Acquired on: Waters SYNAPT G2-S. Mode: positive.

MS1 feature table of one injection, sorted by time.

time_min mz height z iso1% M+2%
1.79 137.060 6.0e3 - - -
1.79 222.076 6.0e3 - - -
1.79 283.165 5.8e3 - - -
1.79 445.264 4.5e3 - - -
1.79 156.102 3.9e3 - - -
1.79 211.144 3.4e3 - - -
1.79 462.290 2.4e3 - - -
1.79 312.012 2.2e3 - - -
1.79 128.107 2.1e3 - - -
1.79 125.060 1.8e3 - - -
1.79 189.103 1.5e3 - - -
1.79 209.081 9.3e2 - - -
1.79 278.104 8.7e2 - - -
1.79 141.091 7.3e2 - - -
1.80 254.102 8.1e3 - - -
1.80 265.155 6.4e3 - - -
1.80 225.124 4.9e3 - - -
1.80 180.102 4.7e3 - - -
1.80 221.129 4.0e3 - - -
1.80 283.129 3.7e3 - - -
1.80 178.087 3.6e3 - - -
1.80 237.160 2.6e3 - - -
1.80 329.157 1.9e3 - - -
1.80 164.107 1.9e3 - - -
1.80 325.086 1.8e3 - - -
1.80 278.114 1.6e3 - - -
1.80 211.096 1.6e3 - - -
1.80 146.097 1.6e3 - - -
1.80 129.069 9.2e2 - - -
1.80 233.118 9.0e2 - - -
1.80 189.091 8.9e2 - - -
1.80 300.155 8.3e2 - - -
1.82 251.139 7.8e3 - - -
1.82 134.060 7.1e3 - - -
1.82 427.134 6.3e3 - - -
1.82 192.103 5.7e3 - - -
1.82 447.093 4.9e3 - - -
1.82 149.096 4.6e3 - - -
1.82 295.129 4.5e3 - - -
1.82 131.086 4.0e3 - - -
1.82 178.050 3.5e3 - - -
1.82 406.207 3.3e3 - - -
1.82 205.097 3.1e3 - - -
1.82 167.107 3.0e3 - - -
1.82 145.101 2.9e3 - - -
1.82 143.073 2.7e3 - - -
1.82 238.106 2.7e3 - - -
1.82 220.097 2.5e3 - - -
1.82 198.113 2.5e3 - - -
1.82 246.170 2.5e3 - - -
1.82 163.112 2.3e3 - - -
1.82 150.056 2.0e3 - - -
1.82 351.103 1.9e3 - - -
1.82 437.155 1.5e3 - - -
1.82 106.066 1.3e3 - - -
1.82 173.096 1.1e3 - - -
1.82 183.102 9.8e2 - - -
1.82 117.071 9.5e2 - - -
1.82 115.054 8.2e2 - - -
1.82 145.065 7.9e2 - - -
1.84 271.060 6.5e3 - - -
1.84 175.149 6.4e3 - - -
1.84 243.066 6.3e3 - - -
1.84 158.060 5.7e3 - - -
1.84 120.081 4.9e3 1 12 -
1.84 316.212 4.4e3 - - -
1.84 289.069 3.7e3 - - -
1.84 207.066 3.0e3 - - -
1.84 327.141 2.8e3 - - -
1.84 180.066 2.6e3 - - -
1.84 215.069 2.6e3 - - -
1.84 372.127 2.6e3 - - -
1.84 229.155 2.1e3 - - -
1.84 132.045 2.1e3 - - -
1.84 119.086 2.1e3 - - -
1.84 153.091 2.1e3 - - -
1.84 274.110 1.8e3 - - -
1.84 152.107 1.8e3 - - -
1.84 242.139 1.6e3 - - -
1.84 251.091 1.3e3 - - -
1.84 314.122 1.2e3 - - -
1.84 281.099 9.7e2 - - -
1.84 155.107 9.1e2 - - -
1.84 133.065 9.0e2 - - -
1.84 249.111 8.4e2 - - -
1.84 299.151 7.1e2 - - -
1.84 321.145 6.9e2 - - -
1.84 382.076 6.5e2 - - -
1.84 385.145 5.2e2 - - -
1.85 166.123 8.6e3 - - -
1.85 195.101 7.1e3 - - -
1.85 423.163 2.2e3 - - -
1.85 163.076 1.8e3 - - -
1.85 297.181 1.3e3 - - -
1.85 324.228 9.7e2 - - -
1.85 265.107 9.4e2 - - -
1.85 225.149 7.6e2 - - -
1.87 181.134 8.6e3 - - -
1.87 276.126 7.2e3 - - -
1.87 378.058 5.9e3 - - -
1.87 153.139 5.1e3 - - -
1.87 209.129 4.3e3 - - -
1.87 413.177 2.8e3 - - -
1.87 206.081 2.7e3 - - -
1.87 266.139 2.7e3 - - -
1.87 159.029 2.5e3 - - -
1.87 174.056 2.0e3 - - -
1.87 211.133 1.6e3 - - -
1.87 135.081 1.4e3 - - -
1.87 204.102 1.3e3 - - -
1.87 230.083 1.1e3 - - -
1.87 309.181 1.1e3 - - -
1.87 211.108 9.3e2 - - -
1.87 326.171 7.6e2 - - -
1.89 174.092 7.9e3 - - -
1.89 269.149 7.4e3 - - -
1.89 409.183 6.8e3 - - -
1.89 158.097 6.6e3 - - -
1.89 231.113 6.1e3 - - -
1.89 207.138 5.7e3 - - -
1.89 243.134 5.6e3 - - -
1.89 132.102 5.2e3 - - -
1.89 250.144 4.3e3 - - -
1.89 214.086 4.2e3 - - -
1.89 247.130 4.1e3 - - -
1.89 160.076 3.7e3 - - -
1.89 123.044 3.5e3 - - -
1.89 201.124 3.2e3 - - -
1.89 279.170 3.0e3 - - -
1.89 225.124 3.0e3 - - -
1.89 310.126 2.8e3 - - -
1.89 181.097 2.6e3 - - -
1.89 136.076 2.2e3 - - -
1.89 168.081 2.2e3 - - -
1.89 357.151 2.0e3 - - -
1.89 270.132 2.0e3 - - -
1.89 147.117 1.8e3 - - -
1.89 193.122 1.7e3 - - -
1.89 232.133 1.7e3 - - -
1.89 311.146 1.6e3 - - -
1.89 177.092 1.5e3 - - -
1.89 219.138 1.3e3 - - -
1.89 235.133 1.2e3 - - -
1.89 237.148 9.9e2 - - -
1.89 169.086 6.1e2 - - -
1.92 331.132 7.5e3 - - -
1.92 109.101 5.6e3 - - -
1.92 145.029 4.3e3 - - -
1.92 143.073 3.8e3 - - -
1.92 151.112 3.6e3 - - -
1.92 123.117 2.8e3 - - -
1.92 233.154 2.0e3 - - -
1.92 375.130 1.7e3 - - -
1.92 151.076 1.6e3 - - -
1.92 333.147 1.2e3 - - -
1.93 345.159 5.1e3 - - -
1.93 161.107 5.0e3 - - -
1.93 176.072 4.3e3 - - -
1.93 170.081 4.3e3 - - -
1.93 162.092 4.3e3 - - -
1.93 163.123 4.2e3 - - -
1.93 122.060 3.9e3 - - -
1.93 176.107 3.5e3 - - -
1.93 148.076 3.2e3 - - -
1.93 451.165 3.1e3 - - -
1.93 128.071 2.6e3 - - -
1.93 417.118 2.4e3 - - -
1.93 256.118 2.3e3 - - -
1.93 301.116 2.2e3 - - -
1.93 247.111 2.2e3 - - -
1.93 177.164 1.9e3 - - -
1.93 313.129 1.8e3 - - -
1.93 281.138 1.4e3 - - -
1.93 353.084 1.2e3 - - -
1.93 341.123 1.2e3 - - -
1.93 325.124 9.1e2 - - -
1.93 378.167 8.9e2 - - -
1.93 229.105 7.8e2 - - -
1.93 221.117 6.4e2 - - -
1.93 221.081 4.8e2 - - -
1.93 222.113 4.4e2 - - -
1.95 209.118 7.4e3 - - -
1.95 463.114 4.3e3 - - -
1.95 550.343 3.5e3 - - -
1.95 173.133 2.3e3 - - -
1.95 252.124 1.7e3 - - -
1.95 295.114 1.2e3 - - -
1.95 305.149 1.2e3 - - -
1.95 328.118 1.0e3 - - -
1.95 266.151 8.8e2 - - -
1.95 399.165 7.4e2 - - -
1.95 218.118 7.1e2 - - -
1.95 366.117 7.0e2 - - -
1.95 441.173 5.8e2 - - -
1.95 143.086 4.5e2 - - -
1.97 247.075 5.6e3 - - -
1.97 172.061 4.0e3 - - -
1.97 503.142 2.9e3 - - -
1.97 225.111 2.2e3 - - -
1.97 229.064 1.6e3 - - -
1.97 371.131 1.1e3 - - -
1.97 170.061 8.9e2 - - -
1.99 302.150 7.3e3 - - -
1.99 373.149 4.8e3 - - -
1.99 179.107 4.7e3 - - -
1.99 240.122 4.1e3 - - -
1.99 316.116 3.0e3 - - -
1.99 253.118 2.3e3 - - -
1.99 367.132 1.6e3 - - -
1.99 125.097 1.5e3 - - -
1.99 308.161 1.3e3 - - -
1.99 135.117 1.3e3 - - -
1.99 351.138 8.6e2 - - -
1.99 235.105 3.9e2 - - -
2.00 162.055 8.5e3 - - -
2.00 338.171 3.3e3 - - -
2.00 243.134 2.6e3 - - -
2.00 296.160 2.2e3 - - -
2.00 164.038 1.6e3 - - -
2.00 159.092 1.4e3 - - -
2.00 252.160 1.2e3 - - -
2.00 302.196 1.1e3 - - -
2.00 394.148 1.0e3 - - -
2.00 282.133 9.5e2 - - -
2.00 337.140 5.8e2 - - -
2.00 171.116 4.7e2 - - -
2.02 109.102 8.1e3 - - -
2.02 303.154 6.6e3 - - -
2.02 151.112 4.9e3 - - -
2.02 325.138 4.5e3 - - -
2.02 177.103 3.9e3 - - -
2.02 369.116 3.6e3 - - -
2.02 244.100 3.2e3 - - -
2.02 153.055 2.1e3 - - -
2.02 107.086 1.9e3 - - -
2.02 195.077 1.8e3 - - -
2.02 342.192 1.7e3 - - -
2.02 427.193 1.6e3 - - -
2.02 280.120 1.4e3 - - -
2.02 257.150 1.3e3 - - -
2.02 309.132 1.1e3 - - -
2.02 193.050 1.1e3 - - -
2.02 439.157 1.1e3 - - -
2.02 269.136 1.1e3 - - -
2.02 205.122 1.0e3 - - -
2.02 257.128 9.8e2 - - -
2.02 264.089 9.5e2 - - -
2.02 311.182 6.5e2 - - -
2.02 159.081 6.0e2 - - -
2.02 158.003 5.9e2 - - -
2.04 131.049 5.5e3 - - -
2.04 236.091 2.8e3 - - -
2.04 196.097 2.4e3 - - -
2.04 283.115 2.3e3 - - -
2.04 252.087 1.9e3 - - -
2.04 303.136 1.8e3 - - -
2.04 239.139 1.8e3 - - -
2.04 223.133 9.8e2 - - -
2.04 289.070 8.9e2 - - -
2.04 360.191 7.7e2 - - -
2.04 296.148 7.4e2 - - -
2.04 401.179 5.1e2 - - -
2.05 319.127 4.9e3 - - -
2.05 192.102 4.5e3 - - -
2.05 206.081 1.9e3 - - -
2.05 148.112 1.3e3 - - -
2.05 249.124 7.4e2 - - -
2.05 326.160 6.9e2 - - -
2.05 133.065 5.3e2 - - -
2.05 145.030 4.7e2 - - -
2.07 210.110 6.8e3 - - -
2.07 242.139 5.2e3 - - -
2.07 294.144 5.1e3 - - -
2.07 118.065 4.6e3 - - -
2.07 144.044 3.7e3 - - -
2.07 264.121 3.1e3 - - -
2.07 251.088 3.0e3 - - -
2.07 252.121 2.3e3 - - -
2.07 137.097 2.3e3 - - -
2.07 241.105 2.1e3 - - -
2.07 245.128 1.4e3 - - -
2.07 268.117 1.3e3 - - -
2.07 152.107 9.8e2 - - -
2.07 327.158 8.0e2 - - -
2.07 193.159 7.4e2 - - -
2.07 308.113 5.9e2 - - -
2.07 383.171 4.4e2 - - -
2.09 128.050 5.3e3 - - -
2.09 280.165 4.8e3 - - -
2.09 428.138 3.9e3 - - -
2.09 163.039 3.4e3 - - -
2.09 123.045 2.9e3 - - -
2.09 263.089 2.8e3 - - -
2.09 174.055 2.3e3 - - -
2.09 410.105 2.3e3 - - -
2.09 193.086 1.7e3 - - -
2.09 224.129 1.3e3 - - -
2.09 229.086 1.3e3 - - -
2.09 260.093 1.1e3 - - -
2.09 246.114 9.7e2 - - -
2.09 311.162 5.5e2 - - -
2.09 308.150 4.9e2 - - -
2.11 243.113 7.3e3 1 18 -
2.11 187.123 7.1e3 - - -
2.11 253.155 7.0e3 - - -
2.11 209.117 6.3e3 - - -
2.11 249.110 5.0e3 - - -
2.11 191.107 4.8e3 - - -
2.11 149.096 4.4e3 1 8 -
2.11 353.083 4.1e3 - - -
2.11 120.081 3.3e3 - - -
2.11 329.154 3.0e3 - - -
2.11 227.128 2.6e3 - - -
2.11 167.107 2.3e3 - - -
2.11 131.086 2.3e3 - - -
2.11 260.149 2.1e3 - - -
2.11 239.090 1.5e3 - - -
2.11 389.128 1.1e3 - - -
2.11 266.102 9.5e2 - - -
2.11 288.125 8.7e2 - - -
2.11 261.150 6.8e2 - - -
2.11 347.163 5.1e2 - - -
2.11 277.144 4.6e2 - - -
2.12 265.155 6.5e3 - - -
2.12 182.118 5.3e3 - - -
2.12 154.123 4.0e3 - - -
2.12 150.092 3.9e3 - - -
2.12 219.101 3.1e3 - - -
2.12 163.112 2.7e3 - - -
2.12 197.118 2.3e3 - - -
2.12 162.092 2.3e3 - - -
2.12 343.137 2.0e3 - - -
2.12 322.175 1.7e3 - - -
2.12 121.102 1.6e3 - - -
2.12 145.050 1.4e3 - - -
2.12 105.070 1.2e3 - - -
2.12 122.060 1.1e3 - - -
2.12 295.150 1.1e3 - - -
2.12 127.039 7.8e2 - - -
2.12 325.175 6.2e2 - - -
2.12 228.102 6.0e2 - - -
2.12 293.149 5.7e2 - - -
2.12 235.095 5.1e2 - - -
2.12 177.128 4.7e2 - - -
2.12 175.075 4.2e2 - - -
2.12 457.116 3.8e2 - - -
2.14 223.144 3.7e3 - - -
2.14 365.157 3.0e3 - - -
2.14 425.178 2.6e3 1 21 -
2.14 267.120 2.2e3 1 29 -
2.14 168.102 2.1e3 - - -
2.14 209.154 1.8e3 - - -
2.14 189.091 1.3e3 - - -
2.14 233.118 9.0e2 - - -
2.14 281.136 7.1e2 - - -
2.14 283.166 7.1e2 - - -
2.14 144.102 6.9e2 - - -
2.14 250.146 5.6e2 - - -
2.14 318.136 3.9e2 - - -
2.16 234.149 8.6e3 - - -
2.16 202.097 7.3e3 - - -
2.16 211.144 6.5e3 - - -
2.16 189.102 4.2e3 - - -
2.16 279.171 2.8e3 - - -
2.16 144.082 2.1e3 - - -
2.16 309.129 1.5e3 1 28 -
2.16 130.066 1.4e3 - - -
2.16 139.075 1.0e3 - - -
2.16 225.147 6.7e2 - - -
2.16 267.157 5.9e2 - - -
2.16 143.086 5.8e2 - - -
2.19 287.091 4.8e3 1 20 -
2.19 423.197 2.3e3 - - -
2.19 166.086 1.7e3 - - -
2.19 445.180 1.5e3 - - -
2.19 123.117 1.4e3 - - -
2.19 375.159 1.3e3 - - -
2.19 201.126 8.0e2 - - -
2.19 259.093 7.7e2 - - -
2.19 156.081 5.5e2 - - -
2.19 192.066 4.8e2 - - -
2.19 233.154 4.6e2 - - -
2.20 592.297 6.8e3 1 33 -
2.20 245.096 2.3e3 - - -
2.20 291.101 1.7e3 - - -
2.20 253.142 1.0e3 - - -
2.20 424.162 9.2e2 - - -
2.20 278.102 7.5e2 - - -
2.20 208.139 4.7e2 - - -
2.20 1083.045 4.3e2 - - -
2.20 171.118 4.3e2 - - -
2.20 149.132 4.1e2 - - -
2.22 316.212 7.8e3 - - -
2.22 239.139 7.2e3 - - -
2.22 192.102 5.6e3 - - -
2.22 380.170 5.5e3 - - -
2.22 279.134 5.4e3 - - -
2.22 198.113 5.4e3 1 10 -
2.22 252.122 3.9e3 - - -
2.22 222.131 3.4e3 - - -
